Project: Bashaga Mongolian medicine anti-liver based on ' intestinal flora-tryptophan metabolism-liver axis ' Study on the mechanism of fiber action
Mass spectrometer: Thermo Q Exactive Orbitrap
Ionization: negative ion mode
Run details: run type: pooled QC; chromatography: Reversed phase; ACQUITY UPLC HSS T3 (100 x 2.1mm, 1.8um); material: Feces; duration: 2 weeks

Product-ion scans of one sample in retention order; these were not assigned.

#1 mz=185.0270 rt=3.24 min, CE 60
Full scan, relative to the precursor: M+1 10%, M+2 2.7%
above 20% of base peak | 79.9560
below 20% | 121.0646; 185.0267

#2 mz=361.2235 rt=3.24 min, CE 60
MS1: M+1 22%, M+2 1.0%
above 20% of base peak | 57.0330; 61.9869; 79.9559; 80.9636; 83.0487
below 20% | 59.0124; 73.0280; 81.0332; 85.0279; 96.9588; 343.0280; 346.7212

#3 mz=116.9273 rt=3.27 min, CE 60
above 20% of base peak | 99.9244
below 20% | 100.9245; 116.9272

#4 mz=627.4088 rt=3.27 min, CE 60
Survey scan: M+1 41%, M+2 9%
above 20% of base peak | 61.9870

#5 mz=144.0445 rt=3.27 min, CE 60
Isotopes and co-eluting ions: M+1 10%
above 20% of base peak | 116.0493; 144.0444
below 20% | 117.0526

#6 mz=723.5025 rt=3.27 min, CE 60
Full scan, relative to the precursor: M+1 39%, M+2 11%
above 20% of base peak | 54.0672; 58.0282; 70.9708; 71.0386; 112.0754; 190.1637; 397.8978; 484.1321; 520.9606

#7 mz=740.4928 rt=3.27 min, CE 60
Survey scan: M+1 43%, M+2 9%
above 20% of base peak | 61.9869

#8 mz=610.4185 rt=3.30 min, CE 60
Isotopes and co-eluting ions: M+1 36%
above 20% of base peak | 66.8146; 92.3429; 96.3294; 96.3804; 114.0308; 120.0966; 349.4437

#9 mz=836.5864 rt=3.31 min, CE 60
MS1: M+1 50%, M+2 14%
above 20% of base peak | 58.0284; 112.0752; 129.1021; 182.9424; 206.2029; 344.1825; 457.3252; 641.2547; 790.5720

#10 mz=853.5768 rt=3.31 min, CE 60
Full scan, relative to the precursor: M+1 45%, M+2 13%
above 20% of base peak | 61.9869

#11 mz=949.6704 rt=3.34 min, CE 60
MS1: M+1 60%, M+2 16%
above 20% of base peak | 80.9634; 129.1020; 130.0858; 289.9628; 355.3671; 376.8237; 584.1825

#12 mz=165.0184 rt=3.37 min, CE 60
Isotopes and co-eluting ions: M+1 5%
above 20% of base peak | 53.9008; 61.9868; 107.1012; 121.0281; 158.0202

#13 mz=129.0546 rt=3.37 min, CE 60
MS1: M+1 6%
above 20% of base peak | 73.0215; 74.9380; 122.0756

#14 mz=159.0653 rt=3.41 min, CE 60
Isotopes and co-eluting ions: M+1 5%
above 20% of base peak | 61.9868; 115.0752; 116.0494; 131.0365
below 20% | 82.0433; 113.1527

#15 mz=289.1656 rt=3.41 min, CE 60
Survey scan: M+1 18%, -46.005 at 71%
above 20% of base peak | 79.9559; 96.9587
below 20% | 80.9637; 124.8545; 144.0448; 200.1555

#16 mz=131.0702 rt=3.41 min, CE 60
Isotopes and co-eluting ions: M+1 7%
above 20% of base peak | 69.0332; 85.0644; 92.3421
below 20% | 73.3208; 86.0679; 87.8030

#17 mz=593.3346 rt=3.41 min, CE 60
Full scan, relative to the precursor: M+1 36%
above 20% of base peak | 59.0124; 94.0649; 106.0648; 120.0808; 124.0753
below 20% | 61.9870; 79.9560; 95.0364; 96.0806; 134.0965; 520.9598

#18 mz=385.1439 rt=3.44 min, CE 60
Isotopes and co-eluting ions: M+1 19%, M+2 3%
above 20% of base peak | 80.9637
below 20% | 79.9559; 134.0965

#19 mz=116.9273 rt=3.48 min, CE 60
above 20% of base peak | 99.9244
below 20% | 100.9246; 116.9273

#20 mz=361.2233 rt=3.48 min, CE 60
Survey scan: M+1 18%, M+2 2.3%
above 20% of base peak | 59.0124; 61.9870; 73.0279; 79.9559; 80.9639
below 20% | 57.0329; 58.9518; 96.9584; 213.2176

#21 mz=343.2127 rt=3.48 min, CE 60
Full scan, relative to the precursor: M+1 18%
above 20% of base peak | 57.0331; 61.9869; 79.9558; 80.9637
below 20% | 73.0275; 73.0996; 105.9265; 116.9223; 253.9715

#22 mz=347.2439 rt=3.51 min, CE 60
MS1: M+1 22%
above 20% of base peak | 61.9868; 79.9560; 80.9637; 96.9585
below 20% | 57.0329; 59.0123; 69.0330; 73.0280; 135.0434; 251.1235; 347.2408

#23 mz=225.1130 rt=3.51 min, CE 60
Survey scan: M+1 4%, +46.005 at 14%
above 20% of base peak | 59.0124; 61.9868; 79.9558; 104.9264
below 20% | 66.0335; 79.0694; 87.9240; 99.8643

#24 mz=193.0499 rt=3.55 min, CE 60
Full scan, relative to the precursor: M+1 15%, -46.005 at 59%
above 20% of base peak | 79.9558; 133.0283; 134.0360
below 20% | 51.0078

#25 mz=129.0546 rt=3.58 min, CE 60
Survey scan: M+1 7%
above 20% of base peak | 92.3404; 102.0815; 106.3111; 112.1434; 126.3810

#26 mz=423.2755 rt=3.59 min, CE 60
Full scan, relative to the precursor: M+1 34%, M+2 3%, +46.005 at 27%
above 20% of base peak | 59.0124; 61.9869; 79.9558; 80.9636; 96.9586
below 20% | 53.9040; 69.0331; 77.0294; 78.0408; 182.9008; 403.3724

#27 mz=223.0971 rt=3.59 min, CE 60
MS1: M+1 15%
above 20% of base peak | 79.9559
below 20% | 66.0336; 81.0329; 91.9511; 213.2471

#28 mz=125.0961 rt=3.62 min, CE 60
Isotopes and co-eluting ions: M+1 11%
above 20% of base peak | 89.6013; 90.9309; 92.3420; 93.1823; 101.8337
below 20% | 50.6958

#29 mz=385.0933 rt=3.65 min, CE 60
above 20% of base peak | 79.9560; 80.9638
below 20% | 57.0330; 59.9630; 61.9870; 98.9400; 144.8163

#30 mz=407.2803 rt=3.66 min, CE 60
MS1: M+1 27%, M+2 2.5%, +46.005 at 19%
above 20% of base peak | 61.9869; 79.9560; 80.9637; 123.0075
below 20% | 51.9841; 62.9184; 81.0330; 95.0122; 96.9586; 158.0509; 180.9872; 283.7606

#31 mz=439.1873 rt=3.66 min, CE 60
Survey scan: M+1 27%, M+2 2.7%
above 20% of base peak | 61.9869; 133.0282; 134.0359; 135.0437
below 20% | 62.0569; 79.9558; 80.9637; 121.0269; 176.0338; 198.1295; 400.2893

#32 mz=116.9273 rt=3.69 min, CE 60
above 20% of base peak | 99.9244; 116.9272
below 20% | 100.9246

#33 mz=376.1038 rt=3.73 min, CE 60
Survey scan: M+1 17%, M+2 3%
above 20% of base peak | 61.9869

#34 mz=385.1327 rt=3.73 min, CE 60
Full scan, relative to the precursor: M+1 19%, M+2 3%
above 20% of base peak | 79.9559; 80.9637

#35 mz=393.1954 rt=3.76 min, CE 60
above 20% of base peak | 79.9559
below 20% | 80.9637

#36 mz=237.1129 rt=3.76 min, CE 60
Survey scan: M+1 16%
above 20% of base peak | 79.9560; 81.0330; 92.3433
below 20% | 54.6908; 55.5375; 57.1305; 58.5211; 93.2304; 96.7848; 98.3158; 100.8117; 165.0598

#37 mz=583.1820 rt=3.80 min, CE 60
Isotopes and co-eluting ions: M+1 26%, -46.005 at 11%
above 20% of base peak | 61.9869; 79.9558; 96.9585
below 20% | 59.0124; 72.0368; 80.9635; 119.0489; 135.0437; 141.0625; 147.0438; 185.9049; 307.1938; 520.9853

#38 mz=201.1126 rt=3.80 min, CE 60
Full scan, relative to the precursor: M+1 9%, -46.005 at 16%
above 20% of base peak | 83.0811; 97.0643; 104.0879; 126.1648; 139.1114; 163.9075; 164.9673; 201.1145

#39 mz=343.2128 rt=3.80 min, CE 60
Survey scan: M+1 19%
above 20% of base peak | 59.0123; 60.0006; 79.9561; 80.9637; 81.8808; 156.0810; 337.0761

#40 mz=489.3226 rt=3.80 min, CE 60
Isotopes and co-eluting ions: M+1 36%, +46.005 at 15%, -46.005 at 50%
above 20% of base peak | 61.9868; 79.9558; 80.9638; 83.0487; 96.9587; 97.8728; 174.8929; 183.2038; 192.0172; 252.9148

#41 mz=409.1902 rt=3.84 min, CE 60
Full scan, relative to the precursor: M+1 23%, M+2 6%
above 20% of base peak | 79.9558; 80.9638
below 20% | 61.9870

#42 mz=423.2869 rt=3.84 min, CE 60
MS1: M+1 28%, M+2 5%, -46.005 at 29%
above 20% of base peak | 57.0330; 61.9868; 69.0330; 79.9559; 80.9636; 93.0332; 95.0487; 99.0799
below 20% | 58.0283; 59.0124; 78.9577; 81.0328; 83.0490; 96.9587; 196.7783; 226.8763; 406.2784

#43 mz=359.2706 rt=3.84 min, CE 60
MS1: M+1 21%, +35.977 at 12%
above 20% of base peak | 61.9869; 79.9559; 93.0331; 95.0487
below 20% | 80.9636; 81.0330; 214.1460

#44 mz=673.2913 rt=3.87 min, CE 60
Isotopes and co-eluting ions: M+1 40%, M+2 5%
above 20% of base peak | 79.9559; 80.9638
below 20% | 61.9868; 110.1449; 114.0740; 141.1039; 276.2527; 453.3644

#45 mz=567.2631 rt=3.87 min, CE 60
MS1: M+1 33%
above 20% of base peak | 79.9559; 96.9588
below 20% | 61.9870; 83.0488; 95.9509; 178.0470; 485.7417

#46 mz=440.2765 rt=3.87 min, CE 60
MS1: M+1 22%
above 20% of base peak | 61.9869
below 20% | 92.3410

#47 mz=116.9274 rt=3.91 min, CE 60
above 20% of base peak | 99.9244
below 20% | 100.9243; 116.9274

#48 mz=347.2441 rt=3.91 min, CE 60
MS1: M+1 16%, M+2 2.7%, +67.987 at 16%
above 20% of base peak | 79.9559; 80.9638
below 20% | 73.9676; 98.0196; 179.8194; 224.8128

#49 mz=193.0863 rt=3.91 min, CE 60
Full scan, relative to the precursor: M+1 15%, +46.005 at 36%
above 20% of base peak | 61.9869; 101.9235
below 20% | 56.0139; 79.9556; 140.0946

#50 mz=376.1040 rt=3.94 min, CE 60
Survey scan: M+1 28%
above 20% of base peak | 61.9869
below 20% | 79.9559; 80.9639; 275.9734

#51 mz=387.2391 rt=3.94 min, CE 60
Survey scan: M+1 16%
above 20% of base peak | 61.9868; 79.9558; 80.9635
below 20% | 57.0332; 59.0124; 210.1042

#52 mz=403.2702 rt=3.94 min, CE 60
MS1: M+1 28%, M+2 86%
above 20% of base peak | 57.0330; 59.0124; 64.9055; 69.9401; 79.9558; 96.9587; 107.0928

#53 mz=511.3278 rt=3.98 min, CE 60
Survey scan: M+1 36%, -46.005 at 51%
above 20% of base peak | 61.9869; 75.9131; 79.9559; 80.9639; 82.9436; 94.9665; 96.9592

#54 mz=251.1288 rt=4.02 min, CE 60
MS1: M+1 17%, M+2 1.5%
above 20% of base peak | 92.3434; 135.4478; 198.5057
below 20% | 51.5647; 64.1629; 69.7364; 79.1903; 107.1708

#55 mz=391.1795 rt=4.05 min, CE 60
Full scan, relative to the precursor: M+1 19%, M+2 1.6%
above 20% of base peak | 79.9560; 80.9638
below 20% | 78.9575

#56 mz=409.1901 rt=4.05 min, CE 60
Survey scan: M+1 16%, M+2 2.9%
above 20% of base peak | 79.9559; 80.9637; 96.9587
below 20% | 61.9869

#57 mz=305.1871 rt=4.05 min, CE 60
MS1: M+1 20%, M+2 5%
above 20% of base peak | 59.0124; 79.9559; 92.3394; 92.3454
below 20% | 52.7419; 77.8259; 79.7121; 89.3153; 119.3936; 167.7453; 297.0790

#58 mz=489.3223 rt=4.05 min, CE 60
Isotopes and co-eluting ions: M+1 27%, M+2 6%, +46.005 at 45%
above 20% of base peak | 61.9870; 286.1202; 481.4551; 489.3203

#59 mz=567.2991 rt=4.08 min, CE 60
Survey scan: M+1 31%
above 20% of base peak | 61.9869; 79.9560; 95.9508; 96.9588
below 20% | 50.0652; 52.0670; 55.0661; 87.9772; 117.1105; 237.7627; 247.1995; 267.9659; 567.2973

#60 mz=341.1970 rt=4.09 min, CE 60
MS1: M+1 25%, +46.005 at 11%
above 20% of base peak | 92.3426; 297.2921
below 20% | 56.1447; 57.0331; 58.8588; 72.0891; 75.1314; 106.3598; 247.4842
